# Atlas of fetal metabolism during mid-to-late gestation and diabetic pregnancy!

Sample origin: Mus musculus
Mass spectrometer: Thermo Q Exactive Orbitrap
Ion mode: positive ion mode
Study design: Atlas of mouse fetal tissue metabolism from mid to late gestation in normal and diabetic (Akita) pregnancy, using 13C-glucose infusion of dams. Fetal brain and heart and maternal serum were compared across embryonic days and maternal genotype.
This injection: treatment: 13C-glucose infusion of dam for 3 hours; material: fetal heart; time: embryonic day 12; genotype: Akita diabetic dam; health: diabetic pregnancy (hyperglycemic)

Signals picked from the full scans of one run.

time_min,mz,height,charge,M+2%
9.45,222.0155,1.7e4,-,-
9.45,317.0433,1.5e4,-,-
9.45,311.0839,1.5e4,-,-
9.45,238.0196,1.5e4,-,-
9.45,278.9855,1.4e4,-,-
9.45,404.1126,1.2e4,-,-
9.45,380.1128,1.2e4,-,-
9.45,706.2271,1.1e4,-,-
9.45,256.8993,9.1e3,-,-
9.45,452.8437,9.0e3,-,-
9.51,273.0372,1.5e5,1,20
9.51,337.1720,1.4e5,1,15
9.51,313.0297,8.2e4,1,19
9.51,308.0744,6.2e4,1,-
9.51,343.1923,5.5e4,-,-
9.51,291.0478,5.2e4,-,-
9.51,176.9618,5.0e4,-,-
9.51,240.9252,4.7e4,-,-
9.51,212.1260,4.3e4,-,-
9.51,237.0162,3.7e4,-,-
9.51,276.0474,3.3e4,-,-
9.51,332.0540,2.4e4,-,-
9.51,303.0477,2.4e4,-,-
9.51,300.9838,2.0e4,-,-
9.51,220.0089,1.9e4,-,-
9.51,290.0639,1.9e4,-,-
9.51,316.9615,1.8e4,-,-
9.51,340.1823,1.4e4,-,-
9.51,275.9349,1.2e4,-,-
9.51,455.0904,1.0e4,-,-
9.51,379.9165,9.7e3,-,-
9.51,397.1658,6.3e3,-,-
9.57,191.0666,1.4e5,1,-
9.57,212.0625,7.8e4,-,-
9.57,408.1075,4.2e4,1,-
9.57,353.1198,3.1e4,-,-
9.57,231.0113,2.2e4,-,-
9.57,213.0482,1.9e4,-,-
9.57,205.1187,1.9e4,-,-
9.57,315.1861,1.6e4,-,-
